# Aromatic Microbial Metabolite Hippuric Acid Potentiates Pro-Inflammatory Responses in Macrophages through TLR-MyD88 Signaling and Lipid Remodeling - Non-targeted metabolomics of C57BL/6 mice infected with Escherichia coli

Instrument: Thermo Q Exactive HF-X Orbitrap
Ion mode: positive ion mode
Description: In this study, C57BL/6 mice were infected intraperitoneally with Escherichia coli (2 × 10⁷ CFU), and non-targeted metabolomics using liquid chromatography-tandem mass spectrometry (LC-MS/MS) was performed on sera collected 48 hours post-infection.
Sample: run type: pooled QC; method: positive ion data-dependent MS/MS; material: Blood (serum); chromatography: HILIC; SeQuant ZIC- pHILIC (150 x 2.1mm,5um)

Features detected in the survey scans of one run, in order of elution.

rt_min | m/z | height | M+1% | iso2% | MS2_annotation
12.84 | 116.0710 | 7.9e6 | 5 | - | C5H10NO2+
12.88 | 176.9717 | 5.1e7 | - | - |
12.94 | 193.9983 | 2.3e7 | - | - |
12.95 | 176.9717 | 4.8e7 | - | - |
13.03 | 212.0956 | 6.1e7 | - | - |
13.03 | 176.9717 | 5.0e7 | - | - |
13.03 | 193.9983 | 2.3e7 | - | - |
13.03 | 161.1289 | 9.5e6 | 6 | - | N-Methyllysine, C7H16N2O2 [M+H]+
13.04 | 156.0772 | 2.2e7 | - | - | histidine, C6H9N3O2 [M+H]+
13.04 | 104.0709 | 7.8e6 | - | - |
13.20 | 212.0956 | 5.8e7 | 0 | - |
13.20 | 176.9717 | 4.9e7 | - | - |
13.20 | 193.9983 | 2.4e7 | - | - |
13.20 | 156.0772 | 2.0e7 | - | - | histidine, C6H9N3O2 [M+H]+
13.32 | 156.0771 | 1.7e7 | - | - | histidine, C6H9N3O2 [M+H]+
13.37 | 193.9983 | 2.2e7 | - | - |
13.39 | 176.9716 | 4.7e7 | - | - |
13.50 | 147.1132 | 2.1e7 | - | - |
13.50 | 104.0709 | 8.8e6 | - | - |
13.51 | 212.0955 | 7.2e7 | - | - |
13.51 | 156.0772 | 2.1e7 | - | - |
13.51 | 130.0866 | 1.0e7 | - | - |
13.56 | 176.9717 | 4.3e7 | - | - |
13.56 | 84.0810 | 1.8e7 | - | - | C5H10N+
13.58 | 104.0709 | 8.2e6 | - | - |
13.58 | 128.0709 | 7.1e6 | - | - | C6H10NO2+
13.60 | 147.1132 | 6.5e7 | 0 | - |
13.60 | 84.0810 | 2.3e7 | - | - | C5H10N+
13.61 | 130.0866 | 2.0e7 | 6 | - |
13.61 | 104.0709 | 8.2e6 | - | - |
13.63 | 84.0811 | 2.2e7 | 6 | - | C5H10N+
13.63 | 128.0710 | 7.1e6 | 7 | 1 | C6H10NO2+
13.64 | 147.1132 | 6.4e7 | 0 | 1 |
13.64 | 156.0772 | 2.2e7 | 7 | - | histidine, C6H9N3O2 [M+H]+
13.64 | 130.0866 | 2.0e7 | 6 | - |
13.66 | 212.0956 | 7.7e7 | - | - |
13.66 | 84.0810 | 2.4e7 | 6 | - |
13.66 | 104.0709 | 8.6e6 | - | - |
13.66 | 128.0710 | 7.6e6 | 6 | 1 | C6H10NO2+
13.66 | 194.0851 | 6.6e6 | - | - |
13.69 | 130.0867 | 1.6e7 | - | - |
13.79 | 104.0709 | 7.4e6 | - | - |
13.83 | 104.0709 | 7.3e6 | - | - |
13.86 | 176.9717 | 4.5e7 | - | - |
13.86 | 193.9984 | 2.2e7 | - | - |
13.91 | 175.1195 | 3.3e7 | - | - |
13.93 | 176.9717 | 4.4e7 | - | - |
13.99 | 104.0709 | 6.8e6 | - | - |
14.01 | 193.9983 | 2.1e7 | - | - |
14.06 | 175.1194 | 1.5e8 | 7 | - |
14.06 | 176.9716 | 4.4e7 | - | - |
14.11 | 185.1277 | 1.6e7 | - | - |
14.18 | 193.9983 | 2.1e7 | - | - |
14.18 | 160.0761 | 1.0e7 | - | - |
14.22 | 212.0956 | 5.5e7 | - | - |
14.33 | 176.9717 | 4.3e7 | - | - |
14.33 | 193.9983 | 2.1e7 | - | - |
14.41 | 176.9717 | 4.3e7 | 0 | - |
14.41 | 193.9983 | 2.0e7 | - | - |
14.44 | 104.0709 | 6.6e6 | - | - |
14.58 | 193.9984 | 2.0e7 | - | - |
14.62 | 212.0956 | 5.4e7 | - | - |
14.64 | 104.0709 | 6.7e6 | - | - |
14.73 | 176.9717 | 4.2e7 | - | - |
14.77 | 212.0957 | 5.5e7 | - | - |
14.77 | 193.9984 | 2.0e7 | - | - |
14.80 | 104.0709 | 6.5e6 | - | - |
14.89 | 212.0957 | 5.5e7 | - | - |
14.89 | 193.9984 | 2.0e7 | - | - |
15.20 | 212.0957 | 5.5e7 | - | - |
15.20 | 176.9718 | 4.3e7 | - | - |
15.20 | 193.9984 | 2.0e7 | - | - |
15.37 | 212.0957 | 5.5e7 | - | - |
15.49 | 212.0957 | 5.7e7 | - | - |
15.55 | 212.0957 | 5.5e7 | - | - |
15.55 | 176.9718 | 4.2e7 | - | - |
15.59 | 193.9984 | 2.0e7 | - | - |
15.68 | 212.0956 | 5.4e7 | - | - |
15.68 | 176.9717 | 4.2e7 | - | - |
15.70 | 193.9984 | 2.0e7 | - | - |
15.99 | 64.0161 | 1.1e7 | - | - |
15.99 | 62.9821 | 1.0e7 | - | - |
16.02 | 198.9537 | 1.2e7 | 1 | 1 |
16.02 | 274.9108 | 1.0e7 | - | - |
16.04 | 234.9183 | 1.6e7 | - | - |
16.05 | 62.9821 | 2.1e7 | - | - |
16.07 | 128.9538 | 2.6e8 | - | - |
16.08 | 220.9357 | 8.3e6 | - | - |
16.11 | 64.0161 | 3.3e7 | - | - |
16.12 | 62.9820 | 4.0e7 | - | - |
16.14 | 64.0161 | 3.4e7 | - | - |
16.18 | 62.9821 | 5.5e7 | - | - |
16.18 | 106.9720 | 7.6e6 | - | - |
16.20 | 62.9821 | 5.3e7 | - | - |
16.20 | 380.9011 | 8.6e6 | - | - |
16.22 | 128.9538 | 5.2e8 | - | - |
16.22 | 64.0161 | 4.6e7 | 2 | - |
16.22 | 106.9719 | 9.0e6 | - | - |
16.22 | 105.0427 | 7.7e6 | - | - |
16.25 | 168.9465 | 1.1e8 | 1 | - |
16.25 | 212.9364 | 8.9e6 | - | - |
16.26 | 274.9108 | 8.2e7 | 2 | - |
16.26 | 296.9188 | 1.7e7 | - | - |
16.27 | 62.9821 | 5.4e7 | - | - |
16.27 | 380.8753 | 3.1e7 | 3 | 2 |
16.27 | 318.9008 | 1.7e7 | - | - |
16.27 | 274.9366 | 1.6e7 | - | - |
16.27 | 358.9192 | 1.0e7 | - | - |
16.27 | 208.9391 | 9.8e6 | - | - |
16.29 | 128.9538 | 5.4e8 | 1 | 1 |
16.29 | 234.9183 | 1.1e8 | 2 | 1 |
16.29 | 340.8827 | 5.5e7 | - | - |
16.29 | 446.8472 | 2.3e7 | 5 | - |
16.29 | 486.8400 | 1.1e7 | 5 | 3 |
16.29 | 552.8119 | 7.7e6 | - | - |
16.32 | 212.0957 | 1.0e7 | - | - |
16.32 | 106.9719 | 8.2e6 | - | - |
16.33 | 64.0161 | 4.3e7 | - | - |
16.36 | 62.9821 | 4.8e7 | - | - |
16.36 | 64.0161 | 3.5e7 | - | - |
16.40 | 62.9821 | 3.2e7 | - | - |
16.40 | 64.0161 | 2.5e7 | - | - |
16.43 | 250.8923 | 7.2e6 | 3 | 6 |
16.44 | 144.9279 | 4.0e7 | 1 | 7 |
16.44 | 198.9538 | 1.0e7 | 1 | - |
16.44 | 184.9205 | 8.8e6 | 1 | 6 |
16.48 | 78.9559 | 1.1e7 | - | - |
16.52 | 212.0957 | 2.5e7 | - | - |
16.52 | 193.9985 | 8.2e6 | - | - |
16.53 | 160.9019 | 1.2e7 | 1 | 14 |
16.55 | 94.9299 | 1.2e7 | - | - |
16.57 | 176.9718 | 1.9e7 | - | - |
16.57 | 193.9984 | 1.0e7 | - | - |
16.60 | 94.9299 | 1.2e7 | - | - |
16.63 | 193.9984 | 1.0e7 | - | - |
16.69 | 212.0957 | 3.0e7 | - | - |
16.69 | 176.9718 | 2.2e7 | - | - |
16.69 | 193.9984 | 1.1e7 | - | - |
16.78 | 212.0957 | 3.4e7 | - | - |
16.78 | 176.9718 | 2.7e7 | - | - |
16.78 | 193.9984 | 1.3e7 | - | - |
16.90 | 212.0956 | 4.1e7 | - | - |
16.90 | 176.9717 | 3.1e7 | - | - |
16.90 | 193.9984 | 1.6e7 | - | - |
16.97 | 176.9717 | 3.3e7 | - | - |
17.00 | 198.9537 | 7.3e6 | - | - |
17.03 | 193.9984 | 1.7e7 | - | - |
17.12 | 212.0956 | 5.0e7 | - | - |
17.12 | 176.9717 | 3.5e7 | - | - |
17.21 | 176.9718 | 3.4e7 | - | - |
17.21 | 193.9984 | 1.7e7 | - | - |
17.24 | 212.0957 | 5.1e7 | - | - |
17.32 | 193.9984 | 1.7e7 | - | - |
17.47 | 212.0957 | 5.7e7 | - | - |
17.48 | 193.9984 | 1.8e7 | - | - |
17.85 | 193.9984 | 1.8e7 | - | - |
17.87 | 176.9718 | 3.7e7 | - | - |
17.97 | 176.9717 | 3.7e7 | - | - |
17.98 | 194.0851 | 6.7e6 | - | - |
18.07 | 194.0851 | 6.6e6 | - | - |
18.13 | 193.9984 | 1.8e7 | - | - |
18.25 | 193.9984 | 1.8e7 | - | - |
18.25 | 194.0851 | 6.6e6 | - | - |
18.27 | 176.9717 | 3.7e7 | - | - |
18.34 | 194.0851 | 6.6e6 | 8 | - |
18.37 | 212.0957 | 6.3e7 | - | - |
18.43 | 176.9717 | 3.9e7 | - | - |
18.43 | 193.9984 | 1.9e7 | 1 | - |
18.44 | 212.0956 | 6.4e7 | - | - |
18.44 | 194.0851 | 6.9e6 | - | - |
18.65 | 194.0851 | 7.0e6 | - | - |
18.67 | 212.0956 | 6.5e7 | 8 | 4 |
18.67 | 176.9718 | 4.0e7 | 1 | 1 |
18.67 | 352.9359 | 8.7e6 | - | - |
18.79 | 176.9717 | 3.7e7 | - | - |
18.79 | 194.0850 | 6.9e6 | - | - |
18.92 | 194.0851 | 6.7e6 | - | - |
19.11 | 88.0760 | 7.0e6 | - | - |
19.14 | 149.0238 | 1.0e7 | - | - |
19.22 | 88.0760 | 7.2e6 | - | - |
19.27 | 149.0238 | 1.1e7 | - | - |
19.27 | 172.1337 | 7.2e6 | 9 | - | C9H18NO2+
19.29 | 88.0760 | 7.3e6 | - | - |
19.33 | 88.0760 | 7.7e6 | - | - |
19.47 | 149.0238 | 6.6e6 | - | - |
19.59 | 149.0238 | 6.7e6 | - | - |
19.65 | 88.0760 | 8.1e6 | - | - |
19.72 | 212.0957 | 1.4e7 | - | - |
19.72 | 149.0238 | 6.7e6 | - | - |
19.75 | 88.0760 | 7.3e6 | - | - |
19.85 | 88.0760 | 7.0e6 | - | - |
20.08 | 212.0957 | 1.0e7 | - | - |
20.11 | 149.0238 | 6.7e6 | - | - |
20.12 | 212.0957 | 1.1e7 | - | - |
20.30 | 149.0238 | 6.9e6 | - | - |
20.38 | 149.0238 | 7.7e6 | - | - |
20.59 | 212.0956 | 8.6e6 | - | - |
20.59 | 149.0238 | 7.4e6 | - | - |
20.75 | 212.0957 | 8.1e6 | - | - |
20.90 | 149.0238 | 7.0e6 | - | - |
